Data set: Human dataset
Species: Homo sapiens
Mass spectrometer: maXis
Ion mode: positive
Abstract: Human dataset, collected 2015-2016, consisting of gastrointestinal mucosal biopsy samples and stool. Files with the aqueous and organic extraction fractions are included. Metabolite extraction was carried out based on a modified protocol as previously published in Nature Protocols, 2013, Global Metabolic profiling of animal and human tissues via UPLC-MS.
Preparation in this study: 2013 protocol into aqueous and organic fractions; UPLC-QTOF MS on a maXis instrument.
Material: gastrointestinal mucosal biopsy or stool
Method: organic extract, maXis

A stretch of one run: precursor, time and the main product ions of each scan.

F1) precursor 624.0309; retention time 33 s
**over 10%** 622.0288 / 540.0043
**up to 10%** 477.9876 / 558.0146

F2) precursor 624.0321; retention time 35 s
**over 10%** 622.0287 / 540.0046
**up to 10%** 477.9877 / 558.0135

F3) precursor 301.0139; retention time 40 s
**over 10%** 186.0892 / 221.0581 / 185.0813 / 108.0671 / 223.0546 / 107.0602 / 204.0303 / 187.0928 / 222.0602
**up to 10%** 219.0426 / 169.0626 / 170.0691 / 159.0773 / 184.0768 / 206.0301

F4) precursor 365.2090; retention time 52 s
**over 10%** 185.0911 / 147.1110 / 262.1393 / 157.0956 / 129.1014 / 284.1218 / 333.1764 / 185.1643 / 141.1007 / 238.1179 / 167.0790 / 209.0893 / 130.0855 / 244.1289 / 169.0975 / 195.0724 / 256.1265 / 136.0770 / 188.0718 / 186.1711 / 142.1031 / 211.1088 / 234.1478 / 159.0734 / 187.0697 / 263.1399 / 302.1310 / 254.1110 / 353.1437 / 110.0708 / 245.1142 / 141.0664 / 212.1381 / 210.1226 / 213.1573 / 301.1522

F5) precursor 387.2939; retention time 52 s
**over 10%** 387.2962 / 274.2103 / 183.1465 / 228.2050 / 211.1762 / 211.1556 / 197.1305 / 141.1023 / 342.2452 / 215.1356 / 138.1260 / 273.2283 / 333.1028 / 183.1091 / 308.1256 / 315.1258 / 171.0548 / 91.0531 / 169.0166 / 152.0570 / 215.0336 / 150.0670 / 309.1103 / 288.0013 / 147.1114 / 153.9863 / 212.9139 / 275.0741 / 159.0769 / 212.0997 / 129.1327 / 143.0556 / 228.0201 / 229.2042 / 238.0542 / 254.9860

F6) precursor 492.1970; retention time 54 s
**over 10%** 190.0541 / 172.0449 / 303.1382 / 208.0650 / 285.1270 / 284.0405 / 283.1320 / 397.1247 / 302.0507 / 266.0288 / 379.1138 / 265.1197 / 301.1417 / 304.1402 / 191.0585 / 284.1341 / 265.9875
**up to 10%** 188.0569 / 398.1242 / 152.0377 / 170.0479 / 303.0504 / 380.1140 / 176.0347 / 286.1282 / 284.0008 / 136.0688 / 285.0403 / 226.0747 / 379.0739 / 120.0813 / 305.1407 / 267.0450 / 159.0068 / 173.0464

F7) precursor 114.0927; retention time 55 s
**over 10%** 114.0904 / 96.0799 / 97.0615
**up to 10%** 53.9458 / 80.0424 / 81.9458 / 97.0857 / 105.1445 / 98.0693 / 93.0403

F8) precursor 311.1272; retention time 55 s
**over 10%** 198.0436 / 216.0539 / 159.0609 / 299.1038 / 198.0935 / 114.0910 / 150.0544 / 152.0378 / 170.0482 / 186.0209 / 281.0923 / 234.0624 / 300.1062 / 188.0573 / 217.0583 / 301.1059 / 206.0681 / 207.1033 / 204.0324 / 185.0232 / 218.0499 / 218.1038 / 189.0596 / 160.0610 / 96.0799 / 184.0181 / 141.0495 / 283.0938 / 282.0951
**up to 10%** 297.1079 / 197.9842 / 206.1005 / 203.0511 / 115.0941 / 142.0178 / 153.0366

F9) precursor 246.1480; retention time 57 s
**over 10%** 151.0747 / 170.0487 / 136.0721 / 152.0374 / 160.0806 / 188.0589 / 142.0689 / 114.0919 / 133.0643
**up to 10%** 199.1120 / 171.0507 / 206.0691

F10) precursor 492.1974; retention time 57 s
**over 10%** 172.0433 / 190.0544 / 303.1370 / 285.1282 / 283.1324 / 208.0646 / 397.1226 / 284.0406 / 302.0510 / 379.1132 / 266.0309 / 265.1222 / 301.1415 / 170.0459 / 304.1401 / 191.0615 / 266.1212 / 188.0558 / 286.1288
**up to 10%** 152.0393 / 173.0478 / 380.1165 / 283.9957 / 285.0428 / 302.1438 / 206.0667 / 226.0747 / 267.0316 / 265.9846 / 284.1360 / 398.1317 / 262.1424 / 284.0849 / 453.2852

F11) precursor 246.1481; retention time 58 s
**over 10%** 151.0752 / 136.0727 / 170.0479 / 160.0790 / 152.0376 / 188.0579 / 142.0696 / 114.0900 / 133.0645 / 206.0693
**up to 10%** 115.0943 / 96.0813 / 153.0448 / 189.0644 / 153.0714 / 154.0786 / 152.0765 / 184.0551 / 173.0443 / 171.0478

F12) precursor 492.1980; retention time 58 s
**over 10%** 190.0539 / 172.0436 / 285.1273 / 303.1382 / 208.0649 / 379.1136 / 284.0400 / 283.1320 / 397.1249 / 302.0525 / 266.0300 / 265.1211 / 301.1421 / 170.0471 / 265.9873 / 286.1319 / 152.0375 / 209.0659 / 226.0764
**up to 10%** 285.0437 / 188.0584 / 206.0714 / 191.0595 / 302.1453 / 173.0454 / 304.1408 / 380.1160 / 210.0681 / 398.1265 / 266.1222 / 284.1343 / 302.0931 / 287.1318 / 283.9955 / 150.9698 / 303.0529

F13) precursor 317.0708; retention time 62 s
**over 10%** 188.0709 / 146.0579 / 159.0623 / 221.9975 / 203.9888 / 206.0926 / 144.0811 / 282.1045 / 205.0987 / 136.0720 / 205.9866 / 189.0744 / 139.0050 / 204.0542 / 114.0910 / 150.0554 / 192.0828 / 307.1147 / 223.9936
**up to 10%** 147.0630 / 112.0742 / 264.0932 / 298.0901 / 204.9926 / 299.1062 / 55.9438 / 308.1094 / 201.9933 / 162.0679 / 267.8821 / 145.8172 / 160.0914 / 240.0644 / 280.0827 / 129.1001 / 162.9986

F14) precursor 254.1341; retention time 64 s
**over 10%** 186.0204 / 159.0612 / 170.0255 / 204.0313 / 114.0908 / 150.0545 / 188.0359 / 168.0092 / 203.0473 / 196.0176 / 96.0802 / 198.0938 / 184.0246 / 185.0359 / 141.0507 / 187.0223 / 200.0004
**up to 10%** 214.0162 / 171.0282 / 184.0014 / 115.0953 / 205.0344 / 189.0355 / 232.0254 / 239.0474 / 211.0150 / 183.0425

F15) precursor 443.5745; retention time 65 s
**over 10%** 300.1056 / 299.1030 / 282.0968 / 232.0254 / 214.0154 / 170.0242 / 283.0948 / 281.0931 / 301.1064 / 233.0311 / 285.0918 / 188.0366 / 303.0983 / 305.1141 / 215.0210 / 327.0983 / 328.1067 / 333.1152 / 171.0285 / 251.0569
**up to 10%** 329.1038 / 268.9435 / 188.0637 / 142.0144 / 302.1102 / 252.0558 / 190.0509 / 286.0906 / 238.0329 / 284.0938 / 170.0480 / 306.1158 / 347.9504 / 227.0658 / 346.9648 / 186.0073

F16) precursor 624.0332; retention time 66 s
**over 10%** 622.0284 / 540.0042
**up to 10%** 477.9869

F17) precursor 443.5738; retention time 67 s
**over 10%** 300.1082 / 299.1049 / 301.1059 / 282.0964 / 281.0920 / 283.0935 / 232.0269 / 170.0247 / 215.0186 / 214.0159 / 171.0284 / 303.1006 / 285.0893 / 188.0341 / 216.0167 / 233.0282 / 234.0314 / 152.0356 / 328.1019 / 316.1025 / 336.0177 / 114.0885 / 327.0985 / 287.1039 / 196.0005
**up to 10%** 168.0071 / 142.0137 / 284.0911 / 417.0374 / 268.9446 / 299.1662 / 329.1035 / 184.0268 / 298.1022 / 305.1094 / 304.1011

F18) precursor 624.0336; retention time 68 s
**over 10%** 622.0292 / 540.0048
**up to 10%** 477.9887 / 558.0145

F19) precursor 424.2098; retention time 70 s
**over 10%** 216.0541 / 198.0429 / 234.0646 / 311.1269
**up to 10%** 217.0564 / 199.0462 / 170.0477 / 152.0365 / 312.1306 / 188.0580 / 329.1384

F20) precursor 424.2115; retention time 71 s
**over 10%** 216.0535 / 198.0431 / 234.0643 / 311.1270
**up to 10%** 217.0565 / 199.0460 / 188.0586 / 152.0367 / 329.1359 / 206.0682 / 312.1287

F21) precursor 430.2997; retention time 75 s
**over 10%** 221.9977 / 317.0713 / 319.0620 / 203.9864 / 205.9818 / 223.9956 / 147.1130 / 222.9966 / 318.0814 / 130.0864 / 363.2198 / 336.0924 / 215.0190 / 299.1049 / 430.3026 / 271.1884 / 355.7989 / 136.9293 / 191.0892 / 215.1181 / 365.1696 / 170.0554 / 211.0270 / 211.1425 / 274.0536 / 317.2146 / 326.1989 / 317.1141 / 152.0525 / 196.9951 / 143.1150 / 153.1020 / 177.8942 / 295.2073 / 241.1217 / 171.1139

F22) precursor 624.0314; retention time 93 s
**over 10%** 622.0286 / 540.0043
**up to 10%** 477.9883

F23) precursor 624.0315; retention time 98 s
**over 10%** 622.0284 / 540.0040
**up to 10%** 477.9874 / 558.0143

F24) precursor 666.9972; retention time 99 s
**over 10%** 622.0265 / 623.0358 / 477.9876 / 540.0065 / 523.8153 / 541.0024 / 602.0231 / 618.9808 / 284.0043 / 624.0305 / 139.0096 / 363.0038 / 622.1077 / 114.0384 / 284.0331 / 451.0730 / 441.0480 / 152.0522 / 243.1259 / 552.7514 / 279.0948 / 626.5654
**up to 10%** 136.0770 / 327.9999 / 331.9471 / 352.0261 / 388.0456 / 113.0345 / 243.9387 / 457.9883 / 527.2831 / 155.0834 / 295.1492 / 316.1923 / 393.9768 / 191.9227

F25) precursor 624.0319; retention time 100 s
**over 10%** 622.0289 / 540.0044
**up to 10%** 477.9875

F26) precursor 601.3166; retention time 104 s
**over 10%** 302.1324 / 157.0942 / 185.0919 / 389.1683 / 303.1366 / 371.1488 / 169.0957 / 256.1290 / 213.1577 / 185.1653 / 141.1005 / 205.0827 / 214.1541 / 228.1213 / 300.1910 / 237.9315
**up to 10%** 282.1382 / 278.1923 / 353.2128 / 601.3227 / 379.1237 / 397.1223 / 137.0759 / 310.2086 / 270.0276 / 339.0131 / 169.0201 / 450.1068 / 98.9899 / 354.1099 / 355.1992 / 278.0829 / 359.1022 / 389.9081 / 441.1482 / 517.9858

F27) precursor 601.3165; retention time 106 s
**over 10%** 302.1335 / 389.1609 / 185.0907 / 169.0942 / 157.0972 / 256.1312 / 285.1266 / 141.1011 / 185.1644 / 300.2492 / 371.1508
**up to 10%** 168.0217 / 201.1187 / 205.0837 / 584.3258 / 157.1348 / 213.1606 / 216.0871 / 483.3306 / 127.0651 / 353.1419 / 458.1126 / 252.1658 / 395.2326 / 151.0235 / 244.1779 / 379.1156 / 62.0912 / 353.8520 / 421.2382 / 535.1127 / 554.9315 / 197.9980 / 257.1585 / 396.9376 / 117.0339

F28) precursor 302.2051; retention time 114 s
**over 10%** 189.1190 / 199.1785 / 206.0269 / 135.0818 / 190.1260 / 180.0402 / 213.1663 / 181.8450 / 214.8879 / 227.1284 / 136.0445 / 162.9992 / 168.9840 / 119.0835 / 175.0670 / 178.1143 / 145.0213 / 182.1265 / 258.1189 / 281.9079 / 120.0791 / 187.1068 / 233.8742 / 114.0884 / 133.0598 / 141.1033 / 185.1631 / 200.8810 / 289.1054 / 157.1049 / 177.0146 / 188.1332 / 253.8763 / 205.0153 / 228.0231 / 143.9986

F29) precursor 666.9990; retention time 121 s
**over 10%** 622.0256 / 602.0170 / 152.0555 / 540.0013 / 623.0226 / 352.9420 / 614.3016 / 200.1069 / 223.9235 / 421.0546 / 346.6907
**up to 10%** 336.9339 / 468.8793 / 340.9744 / 244.0536 / 270.9267 / 346.9202 / 457.9872 / 482.0160 / 638.9858 / 136.0510 / 270.2041 / 293.9246 / 340.1560 / 355.2143 / 476.9930 / 513.1160 / 405.1616 / 431.6683 / 659.1098 / 665.3452 / 217.0759 / 382.1245 / 488.8568 / 518.0130 / 519.9988

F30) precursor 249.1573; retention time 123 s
**over 10%** 136.0712 / 115.9584 / 113.9639 / 109.9951 / 184.8703 / 137.0968 / 156.0329 / 134.1017 / 112.9035 / 179.0360 / 163.0221
**up to 10%** 207.1268 / 133.9676 / 212.0418 / 137.0758 / 168.8858 / 124.0872 / 233.0299 / 184.0658 / 142.9082 / 123.0817 / 214.0000 / 129.0989 / 185.0352 / 233.1513 / 142.0825 / 208.0977 / 171.9321 / 96.0826 / 170.0295 / 206.8866 / 117.0705 / 149.1047 / 145.0812 / 174.9925 / 226.1599

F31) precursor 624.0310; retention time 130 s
**over 10%** 622.0284 / 540.0043
**up to 10%** 477.9881

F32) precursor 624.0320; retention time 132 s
**over 10%** 622.0284 / 540.0042
**up to 10%** 477.9873

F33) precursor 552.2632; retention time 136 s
**over 10%** 221.1140 / 318.1643 / 171.1114 / 207.1124 / 199.1092 / 129.1030 / 197.1313 / 201.0670 / 191.0783 / 181.0981 / 283.1476 / 120.0795 / 144.1097 / 200.1379 / 375.2126 / 173.1271 / 543.7745 / 110.0656 / 152.0573 / 319.1719 / 300.1543 / 222.1158 / 310.1142 / 372.2498 / 522.7062 / 234.1205 / 275.2100 / 132.0746 / 403.1277 / 438.8552 / 159.0773 / 172.1135 / 196.9450 / 367.1438 / 252.0806 / 323.1903

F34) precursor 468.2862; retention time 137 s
**over 10%** 227.1014 / 199.1056 / 272.1649 / 129.1020 / 197.1276 / 175.1174 / 286.1728 / 244.1292 / 152.0571 / 255.1454 / 201.1231 / 140.0834 / 326.1678 / 115.0864 / 257.1529 / 209.1255 / 226.1559 / 169.1325 / 112.0880 / 250.1591 / 221.0919 / 227.0626 / 195.0776 / 181.1007 / 353.2034 / 212.1396 / 229.1182 / 217.1286 / 414.2043 / 185.0932 / 244.1696 / 468.2914 / 457.2534 / 274.1437 / 226.1240 / 155.0784

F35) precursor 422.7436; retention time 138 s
**over 10%** 211.1481 / 244.1578 / 357.2145 / 147.1082 / 312.1955 / 143.1127 / 129.0980 / 112.0826 / 141.0987 / 169.1267 / 329.2175 / 399.2799 / 239.1420 / 104.0492 / 130.0822 / 136.0697 / 187.1346 / 256.1686 / 358.2179 / 339.1987 / 296.1623 / 183.1072 / 226.1507 / 340.1914 / 197.1210 / 228.1770 / 215.1269 / 110.0686 / 120.0757 / 186.1185 / 282.1489 / 183.1448 / 175.1142 / 157.1052 / 155.0723 / 308.1448

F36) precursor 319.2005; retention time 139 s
**over 10%** 110.0670 / 136.0711 / 175.1136 / 277.1320 / 213.1279 / 225.1635 / 129.0978 / 140.0776 / 112.0831 / 185.0972 / 91.0495 / 119.0445 / 288.1932 / 137.0743 / 294.1584 / 123.0511 / 255.1370 / 272.1636 / 235.1124 / 113.0683 / 173.1211 / 150.0535 / 158.0871 / 111.0712 / 267.8784 / 183.1441 / 207.1209
**up to 10%** 176.1143 / 233.0853 / 155.0889 / 121.0338 / 120.0767 / 147.0410 / 210.1545 / 118.0600 / 141.0804

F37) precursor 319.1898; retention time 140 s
**over 10%** 110.0633 / 136.0665 / 213.1212 / 175.1080 / 277.1222 / 235.1027 / 288.1821 / 255.1301 / 119.0403 / 225.1551 / 91.0492 / 146.0507 / 129.0924 / 234.1157 / 123.0464 / 166.0506 / 137.0718 / 115.0764 / 147.0347 / 271.1603 / 252.1310
**up to 10%** 143.1086 / 232.1057 / 207.1107 / 272.1514 / 237.1171 / 312.1576 / 164.1063 / 236.1213 / 204.1212 / 122.0648 / 251.0999 / 107.0431 / 217.0889 / 183.1358 / 188.0557

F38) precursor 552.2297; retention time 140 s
**over 10%** 318.1447 / 199.0952 / 207.0985 / 171.1007 / 282.1262 / 221.0987 / 319.1461 / 185.0791 / 185.1146 / 120.0719 / 129.0938 / 181.0819 / 203.0901 / 157.1241 / 172.1009 / 144.0705 / 300.1361
**up to 10%** 231.0803 / 235.0913 / 200.0967 / 147.1023 / 153.0920 / 136.0681 / 162.0786 / 110.0660 / 187.0937 / 283.1258 / 332.1378 / 208.1018 / 217.1109 / 405.1841 / 320.1514 / 209.1037 / 126.0852 / 356.1740 / 276.1324

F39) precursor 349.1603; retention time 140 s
**over 10%** 349.1587 / 136.0673 / 175.1078 / 120.0721 / 143.0726 / 186.0775 / 112.0809 / 110.0670 / 119.0442 / 264.0215 / 159.0758 / 294.0595 / 177.0910 / 202.1089 / 173.1178 / 155.0706 / 130.0773 / 259.1479 / 241.1066
**up to 10%** 283.1147 / 251.1471 / 143.0989 / 172.0985 / 274.0463 / 125.0678 / 155.1083 / 254.1432 / 134.0886 / 147.1036 / 154.0999 / 170.9791 / 141.0896 / 172.0047 / 219.0257 / 288.0338 / 185.0587

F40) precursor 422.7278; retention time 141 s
**over 10%** 251.1317 / 110.0634 / 272.1534 / 136.0665 / 129.0926 / 155.0711 / 175.1090 / 255.1285 / 223.1380 / 338.1578 / 290.1447 / 244.1470 / 258.1327 / 143.1061 / 339.1729 / 213.0705 / 187.1314 / 215.1238 / 158.0842 / 183.1343 / 357.1942 / 247.0882 / 256.1321 / 320.1447 / 371.2128 / 129.0592 / 185.1506 / 166.0494 / 357.1651 / 197.1151 / 102.0444 / 237.1124 / 179.1268 / 245.1480 / 137.0742 / 301.1678
